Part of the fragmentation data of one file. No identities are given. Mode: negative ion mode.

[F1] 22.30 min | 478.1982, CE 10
m/z=478.1977; rel=100 | m/z=433.1965; rel=1

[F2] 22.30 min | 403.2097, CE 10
m/z=403.2094; rel=100 | m/z=335.2222; rel=18 | m/z=357.2045; rel=5 | m/z=189.0529; rel=5 | m/z=336.2256; rel=3 | m/z=358.2076; rel=1

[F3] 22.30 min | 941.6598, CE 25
m/z=267.1243; rel=100 | m/z=223.1346; rel=36 | m/z=268.1278; rel=8

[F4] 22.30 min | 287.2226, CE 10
m/z=287.2018; rel=100 | m/z=287.2206; rel=13 | m/z=286.1928; rel=1

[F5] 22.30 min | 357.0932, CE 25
m/z=289.1055; rel=100 | m/z=245.1157; rel=32 | m/z=357.0933; rel=13 | m/z=290.1088; rel=11 | m/z=313.0298; rel=4 | m/z=246.1190; rel=3

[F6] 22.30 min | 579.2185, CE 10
m/z=579.2181; rel=100 | m/z=267.1237; rel=5 | m/z=536.2416; rel=4 | m/z=492.2525; rel=2 | m/z=535.2337; rel=2 | m/z=252.1265; rel=1

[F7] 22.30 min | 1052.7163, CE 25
m/z=267.1231; rel=100 | m/z=223.1332; rel=45 | m/z=268.1265; rel=9 | m/z=224.1365; rel=4 | m/z=179.1436; rel=3

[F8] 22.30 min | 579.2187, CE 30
m/z=267.1235; rel=100 | m/z=223.1337; rel=66 | m/z=289.1055; rel=37 | m/z=268.1270; rel=10 | m/z=245.1157; rel=8 | m/z=224.1372; rel=6 | m/z=290.1089; rel=4 | m/z=179.1438; rel=3

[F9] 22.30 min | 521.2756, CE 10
m/z=521.2747; rel=100 | m/z=462.2620; rel=3 | m/z=209.0948; rel=2

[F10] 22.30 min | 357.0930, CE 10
m/z=357.0929; rel=100 | m/z=289.1054; rel=13 | m/z=290.1088; rel=1 | m/z=313.0296; rel=1

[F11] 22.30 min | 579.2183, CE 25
m/z=267.1233; rel=100 | m/z=223.1334; rel=23 | m/z=289.1053; rel=20 | m/z=268.1267; rel=11 | m/z=579.2172; rel=8 | m/z=491.2448; rel=3

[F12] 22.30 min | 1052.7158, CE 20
m/z=267.1233; rel=100 | m/z=223.1336; rel=17 | m/z=268.1267; rel=8

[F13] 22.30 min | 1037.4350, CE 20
m/z=529.2048; rel=100 | m/z=530.2084; rel=14

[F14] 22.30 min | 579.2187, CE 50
m/z=245.1159; rel=100 | m/z=223.1339; rel=76 | m/z=179.1441; rel=50 | m/z=191.1053; rel=23 | m/z=246.1192; rel=9 | m/z=289.1058; rel=9 | m/z=224.1373; rel=7 | m/z=180.1474; rel=4 | m/z=267.1242; rel=3 | m/z=78.9590; rel=3 | m/z=151.1128; rel=3

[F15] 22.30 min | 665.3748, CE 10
m/z=665.3739; rel=100 | m/z=489.3423; rel=1

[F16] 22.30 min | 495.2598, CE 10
m/z=495.2586; rel=100 | m/z=495.2947; rel=18 | m/z=495.3310; rel=7 | m/z=494.3571; rel=3 | m/z=494.2852; rel=3 | m/z=494.3214; rel=2 | m/z=495.1046; rel=1 | m/z=494.2505; rel=1

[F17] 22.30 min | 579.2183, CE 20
m/z=267.1231; rel=100 | m/z=579.2180; rel=33 | m/z=268.1267; rel=10 | m/z=289.1050; rel=10 | m/z=223.1332; rel=6 | m/z=492.2509; rel=4 | m/z=491.2446; rel=3

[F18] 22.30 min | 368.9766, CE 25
m/z=168.9892; rel=100 | m/z=368.9763; rel=36 | m/z=218.9860; rel=18 | m/z=118.9924; rel=10

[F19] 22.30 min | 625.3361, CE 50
m/z=245.1155; rel=100 | m/z=191.1049; rel=26 | m/z=246.1190; rel=9 | m/z=223.1336; rel=7 | m/z=289.1053; rel=6 | m/z=179.1437; rel=4 | m/z=151.1125; rel=4 | m/z=78.9587; rel=3

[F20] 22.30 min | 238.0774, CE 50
m/z=96.9602; rel=100 | m/z=159.0450; rel=7 | m/z=79.9573; rel=5 | m/z=98.9556; rel=3

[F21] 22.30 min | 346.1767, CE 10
m/z=346.1765; rel=100 | m/z=279.1571; rel=1

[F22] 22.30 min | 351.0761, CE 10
m/z=351.0758; rel=100 | m/z=307.0856; rel=1 | m/z=331.0937; rel=1

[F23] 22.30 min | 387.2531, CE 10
m/z=387.2527; rel=100 | m/z=318.9072; rel=1

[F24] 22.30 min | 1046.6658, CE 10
m/z=289.1056; rel=100 | m/z=1046.6660; rel=51 | m/z=742.5376; rel=12 | m/z=290.1089; rel=7 | m/z=267.1236; rel=6 | m/z=987.5928; rel=4

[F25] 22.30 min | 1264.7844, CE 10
m/z=507.2228; rel=100 | m/z=508.2265; rel=15

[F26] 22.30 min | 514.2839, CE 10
m/z=514.2832; rel=100 | m/z=513.3423; rel=1 | m/z=513.3041; rel=1

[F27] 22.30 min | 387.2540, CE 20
m/z=387.2536; rel=100 | m/z=387.1861; rel=6 | m/z=386.3041; rel=1 | m/z=386.1711; rel=1

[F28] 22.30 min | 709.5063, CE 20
m/z=659.5129; rel=100 | m/z=660.5161; rel=30

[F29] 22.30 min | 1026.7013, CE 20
m/z=267.1250; rel=100 | m/z=223.1354; rel=18 | m/z=268.1286; rel=8

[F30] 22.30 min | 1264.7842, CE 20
m/z=507.2228; rel=100 | m/z=508.2264; rel=32 | m/z=331.1913; rel=5

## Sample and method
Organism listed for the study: Homo sapiens
Project: Recurrent unidentified spectra of human plasma (consensus spectra)
